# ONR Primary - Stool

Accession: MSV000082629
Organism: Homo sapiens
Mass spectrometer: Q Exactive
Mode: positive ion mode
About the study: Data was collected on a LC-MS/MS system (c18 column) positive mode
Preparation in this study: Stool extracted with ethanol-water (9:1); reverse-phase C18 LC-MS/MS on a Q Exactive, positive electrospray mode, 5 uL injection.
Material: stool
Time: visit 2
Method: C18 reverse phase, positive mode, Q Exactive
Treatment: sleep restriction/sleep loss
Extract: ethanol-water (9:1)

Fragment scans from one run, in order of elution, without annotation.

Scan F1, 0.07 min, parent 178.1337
178.1351 100
119.0491 23
58.0655 8
131.9739 5
88.0216 5
107.1087 4
50.9576 3
62.9470 3

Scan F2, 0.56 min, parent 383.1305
383.1308 100
195.2469 5
311.8044 5
354.2002 4
67.0762 4
182.8103 4
69.0039 4

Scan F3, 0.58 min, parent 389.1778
389.1786 100
222.0415 3
384.2160 3
50.9737 2

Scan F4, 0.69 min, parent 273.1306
273.1315 100
229.0977 43
85.0650 23
171.0769 21
153.0666 16
84.0807 15
123.0438 14
72.0812 14
121.0648 13
128.1069 12
83.0603 12
110.0598 11
116.0702 11
95.0489 11

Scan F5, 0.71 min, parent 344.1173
344.1173 100
190.0734 33
280.1552 21
281.1571 4
257.7915 4
181.0490 4
123.1088 4
75.9264 3
233.2382 3
178.2303 3
86.9155 3
64.0064 3

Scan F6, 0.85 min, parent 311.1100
311.1097 100
53.9972 5
99.0656 5
64.9390 4

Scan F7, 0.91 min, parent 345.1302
345.1293 100
203.0231 14
132.0445 14
327.1124 13
137.0601 13
302.1254 11
259.1199 11
221.0326 9
286.1071 9
280.1552 7
190.0736 7
199.0638 7
167.2071 6

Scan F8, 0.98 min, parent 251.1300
192.9545 100
80.9035 72

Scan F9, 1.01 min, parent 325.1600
325.1625 100
201.9151 4
226.8539 4
131.0124 3
101.1336 3
71.9153 3
118.0377 3
61.9543 3
84.1100 3

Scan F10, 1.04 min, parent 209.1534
151.1118 100
209.1516 90
123.0806 81
149.0961 58
149.1074 53
71.0495 49
191.1429 40
109.0648 35
133.1012 33
121.1011 33
99.0441 32
107.0856 32
135.0808 32
151.0752 30

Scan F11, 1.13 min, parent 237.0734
237.0738 100
124.0757 22
219.1011 8
218.8206 7
218.1179 6
192.1388 6
151.8236 6

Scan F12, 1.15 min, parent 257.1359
257.1357 100
140.0683 14
239.1245 13
123.0437 2
100.0759 2

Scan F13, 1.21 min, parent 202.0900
175.0753 100
179.0003 91
200.0693 66
161.0604 56
56.9650 52
168.0364 50
72.0808 45
153.0539 43
90.9479 43

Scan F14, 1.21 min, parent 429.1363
429.1367 100
192.0390 35
185.0426 8
398.1190 8
295.3055 6
147.0998 6
394.0754 6

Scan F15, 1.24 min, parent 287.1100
287.1131 100
244.9918 8
84.8710 6

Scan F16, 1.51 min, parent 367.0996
367.0992 100
58.9655 5
70.9743 5

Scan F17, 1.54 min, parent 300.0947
300.0950 100
281.1357 22
251.1260 16
183.1016 7
282.1390 3
241.1046 2
269.1351 2
94.1093 2
112.0871 2
69.9823 2

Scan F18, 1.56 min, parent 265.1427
175.0753 100
135.0803 73
265.1415 71
203.1062 61
119.0857 59
147.0804 58
175.1115 51
165.0911 50
161.0959 47
247.1325 46
159.1167 45
159.0805 42
187.1118 41
105.0698 37

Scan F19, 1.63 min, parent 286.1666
286.1699 100
267.1549 75
257.0701 12
268.1568 10
200.1085 10
256.1799 9
114.9080 8

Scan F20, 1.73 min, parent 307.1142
307.1147 100
159.1212 3
61.9549 3
73.9474 3
74.9219 3

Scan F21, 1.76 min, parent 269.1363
269.1357 100
125.0592 6
109.1115 4
250.7260 4
109.1194 4
108.0420 3
51.9059 3

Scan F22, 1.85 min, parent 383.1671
383.1650 100
249.0753 9
343.1006 7
337.9277 7
167.0684 7
282.8926 7
220.9530 6
80.9181 6
92.9902 6
62.9906 5

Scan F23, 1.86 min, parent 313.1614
313.1619 100
151.0384 7
157.0755 4
255.0315 3
79.0070 3

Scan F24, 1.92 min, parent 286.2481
128.1070 100
286.2480 68
254.0904 36
226.0938 24
267.1556 13
193.1336 6
222.0626 6
253.0859 6

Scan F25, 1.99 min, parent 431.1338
431.1306 100
235.1077 32
219.0175 12
403.0905 11
237.0280 10
401.1209 10
369.9939 9
316.8004 8
116.9861 8
295.0489 8
108.0394 8
231.0492 7
101.1144 6

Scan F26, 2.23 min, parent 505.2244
505.2264 100
335.0943 3
273.0284 3
362.3631 3
295.7420 3

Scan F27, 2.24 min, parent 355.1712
355.1733 100
250.0816 6
109.0651 3
338.2805 3
106.0580 3
140.9893 3
111.1246 3
72.0101 3
84.0808 3
70.0654 2

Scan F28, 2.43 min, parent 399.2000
399.1978 100
381.1880 10
223.0921 4
162.9013 2
50.0601 2

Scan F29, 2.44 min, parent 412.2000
412.2016 100
243.0537 4
70.0654 3
395.3718 3
133.0851 3
229.2748 3
112.0869 2

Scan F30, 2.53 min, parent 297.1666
297.1651 100
279.1193 2
141.0652 1
121.0644 1
279.1639 1
159.0799 1
99.0436 1
265.0836 1
223.0934 1
149.0960 1
163.0752 1
69.0337 1
71.0492 1
211.1437 1
